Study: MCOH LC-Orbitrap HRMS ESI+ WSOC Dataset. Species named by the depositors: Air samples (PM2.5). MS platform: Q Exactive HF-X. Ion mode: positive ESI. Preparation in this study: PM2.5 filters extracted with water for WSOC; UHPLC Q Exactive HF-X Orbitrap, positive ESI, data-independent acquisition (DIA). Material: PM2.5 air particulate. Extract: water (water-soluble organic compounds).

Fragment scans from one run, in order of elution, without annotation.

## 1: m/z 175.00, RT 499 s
51.023 (39), 53.039 (39), 55.055 (55), 58.065 (35), 62.929 (52), 63.929 (28), 65.039 (64), 67.054 (39), 69.070 (25), 71.049 (27), 72.044 (51), 73.076 (71), 77.041 (25), 79.059 (61), 80.054 (24), 81.077 (60), 83.093 (35), 91.059 (79), 93.074 (45), 95.054 (61), 95.090 (40), 97.068 (85), 98.979 (29), 105.046 (24), 105.071 (36), 107.087 (32), 109.065 (43), 118.086 (41), 120.081 (34), 123.081 (37), 134.096 (24), 138.993 (60), 140.991 (27), 148.076 (26), 148.087 (100), 162.091 (25)

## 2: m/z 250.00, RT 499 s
53.039 (3), 55.055 (3), 59.061 (46), 65.039 (5), 67.054 (2), 77.041 (3), 79.059 (4), 81.077 (2), 87.050 (4), 89.066 (100), 90.068 (4), 91.059 (6), 93.074 (2), 95.054 (4), 97.068 (2), 99.047 (2), 115.054 (3), 133.086 (19)

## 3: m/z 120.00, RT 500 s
50.016 (13), 51.023 (13), 53.003 (10), 53.039 (22), 55.018 (21), 55.055 (57), 56.050 (10), 58.029 (14), 58.065 (78), 59.073 (55), 60.045 (100), 62.929 (20), 63.929 (9), 65.039 (25), 67.054 (36), 69.070 (12), 71.049 (13), 79.059 (35), 80.054 (15), 81.077 (19), 82.073 (15), 91.059 (49), 93.074 (10), 94.069 (10), 95.054 (23), 95.090 (9), 96.049 (15), 97.068 (17), 100.079 (29), 105.046 (16), 105.071 (18), 106.066 (9), 109.052 (10), 110.060 (55), 112.039 (12), 118.086 (44)

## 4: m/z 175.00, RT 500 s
51.023 (37), 53.039 (40), 55.018 (25), 55.055 (57), 58.065 (34), 62.929 (38), 63.929 (29), 65.039 (54), 67.054 (44), 71.049 (30), 72.044 (51), 73.076 (65), 79.059 (59), 80.054 (28), 81.077 (56), 83.093 (42), 91.059 (77), 93.074 (44), 95.053 (65), 95.090 (40), 97.068 (93), 98.979 (29), 105.046 (30), 105.071 (33), 107.087 (31), 109.065 (40), 118.086 (39), 119.049 (24), 120.081 (31), 123.081 (38), 134.096 (26), 138.993 (65), 140.991 (31), 148.076 (28), 148.087 (100), 162.091 (26)

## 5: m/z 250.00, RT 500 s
51.023 (2), 53.039 (5), 55.018 (3), 55.055 (4), 59.061 (53), 65.039 (7), 67.054 (3), 77.041 (5), 79.059 (5), 81.077 (3), 83.093 (2), 87.050 (5), 89.066 (100), 90.068 (5), 91.059 (10), 93.074 (4), 95.054 (6), 95.090 (2), 97.068 (3), 98.979 (2), 99.048 (3), 105.046 (3), 105.071 (2), 106.066 (2), 107.087 (2), 109.065 (2), 111.044 (2), 115.054 (4), 119.086 (2), 121.065 (3), 123.081 (2), 128.062 (2), 133.086 (21), 147.080 (2), 162.092 (2)

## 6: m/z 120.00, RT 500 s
50.016 (13), 51.023 (15), 53.003 (11), 53.039 (23), 55.018 (24), 55.055 (59), 56.050 (11), 58.029 (17), 58.065 (85), 59.061 (10), 59.073 (66), 60.045 (100), 62.929 (16), 63.929 (11), 65.039 (27), 67.054 (41), 69.034 (12), 69.070 (11), 71.049 (14), 79.059 (39), 80.054 (17), 81.077 (24), 82.073 (17), 91.059 (55), 93.074 (12), 95.054 (27), 95.090 (12), 96.049 (16), 97.068 (20), 100.079 (33), 105.046 (16), 105.071 (19), 109.052 (11), 110.060 (61), 112.039 (11), 118.086 (44)

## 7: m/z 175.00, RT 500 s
51.023 (33), 53.039 (36), 55.018 (25), 55.055 (57), 58.065 (32), 62.929 (34), 63.929 (23), 65.039 (55), 67.054 (39), 69.070 (22), 71.049 (23), 72.044 (50), 73.076 (60), 79.059 (56), 80.054 (26), 81.077 (56), 83.057 (23), 83.093 (38), 91.059 (74), 93.074 (44), 95.054 (57), 95.090 (38), 97.068 (100), 98.979 (27), 105.071 (34), 107.087 (30), 109.065 (38), 118.086 (34), 119.049 (24), 120.081 (30), 123.081 (29), 134.096 (27), 138.993 (45), 148.076 (24), 148.087 (87), 162.091 (23)

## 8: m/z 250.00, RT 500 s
53.039 (5), 55.018 (3), 55.055 (4), 59.061 (62), 65.039 (6), 67.054 (3), 70.065 (2), 71.049 (3), 77.041 (5), 79.059 (7), 81.077 (4), 83.057 (2), 87.050 (5), 89.066 (100), 90.068 (5), 91.059 (11), 93.074 (4), 95.054 (7), 95.090 (3), 97.068 (4), 99.048 (4), 105.046 (3), 105.071 (3), 106.067 (2), 107.087 (3), 109.065 (3), 111.044 (2), 115.054 (4), 119.086 (3), 121.065 (3), 123.081 (2), 128.062 (2), 133.086 (20), 135.081 (3), 147.081 (2), 212.165 (3)

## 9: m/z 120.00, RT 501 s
50.016 (14), 51.023 (15), 53.003 (11), 53.039 (22), 55.018 (25), 55.055 (61), 56.050 (10), 58.029 (17), 58.065 (75), 59.073 (55), 60.045 (100), 62.929 (19), 63.929 (11), 65.039 (26), 67.042 (10), 67.054 (42), 69.034 (12), 69.070 (12), 71.049 (15), 79.059 (40), 80.054 (15), 81.077 (23), 82.073 (17), 91.059 (53), 93.074 (10), 95.054 (27), 95.090 (12), 96.049 (13), 97.068 (23), 100.079 (29), 105.046 (19), 105.071 (21), 109.052 (12), 110.060 (60), 112.039 (14), 118.086 (45)

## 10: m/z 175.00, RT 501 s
51.023 (33), 53.039 (33), 55.018 (22), 55.055 (52), 58.065 (28), 62.929 (41), 63.929 (23), 65.039 (51), 67.054 (35), 71.049 (22), 72.044 (43), 73.076 (67), 79.059 (54), 81.077 (49), 83.093 (44), 91.059 (69), 93.074 (38), 95.054 (50), 95.090 (36), 97.068 (100), 98.979 (26), 105.046 (21), 105.071 (30), 107.087 (26), 109.065 (34), 118.086 (37), 119.049 (23), 120.081 (28), 123.081 (27), 134.096 (26), 138.993 (52), 140.991 (23), 148.076 (26), 148.087 (89), 160.087 (24), 162.091 (25)

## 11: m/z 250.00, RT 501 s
51.023 (4), 53.039 (7), 55.018 (4), 55.055 (7), 59.061 (76), 65.039 (10), 67.054 (5), 69.070 (3), 71.049 (3), 77.041 (6), 79.059 (10), 81.077 (5), 83.057 (3), 87.050 (7), 89.066 (100), 90.068 (4), 91.059 (14), 93.074 (5), 95.054 (10), 95.090 (4), 97.068 (6), 99.048 (5), 105.046 (5), 105.071 (4), 109.065 (4), 111.044 (3), 113.060 (3), 115.054 (7), 119.086 (4), 121.065 (3), 123.081 (3), 128.062 (3), 133.086 (21), 135.081 (3), 137.096 (3), 147.081 (3)

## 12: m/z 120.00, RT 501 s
50.016 (15), 51.023 (17), 53.003 (12), 53.039 (25), 55.018 (26), 55.055 (60), 58.029 (16), 58.065 (89), 59.061 (11), 59.073 (64), 60.045 (100), 62.929 (24), 65.039 (30), 67.042 (11), 67.054 (42), 69.034 (11), 69.070 (12), 71.049 (15), 79.059 (44), 80.054 (18), 81.077 (25), 82.073 (16), 91.059 (58), 93.074 (12), 94.069 (10), 95.054 (26), 95.090 (13), 96.049 (17), 97.068 (23), 100.079 (29), 105.046 (20), 105.071 (24), 109.052 (13), 110.060 (69), 112.039 (14), 118.086 (53)
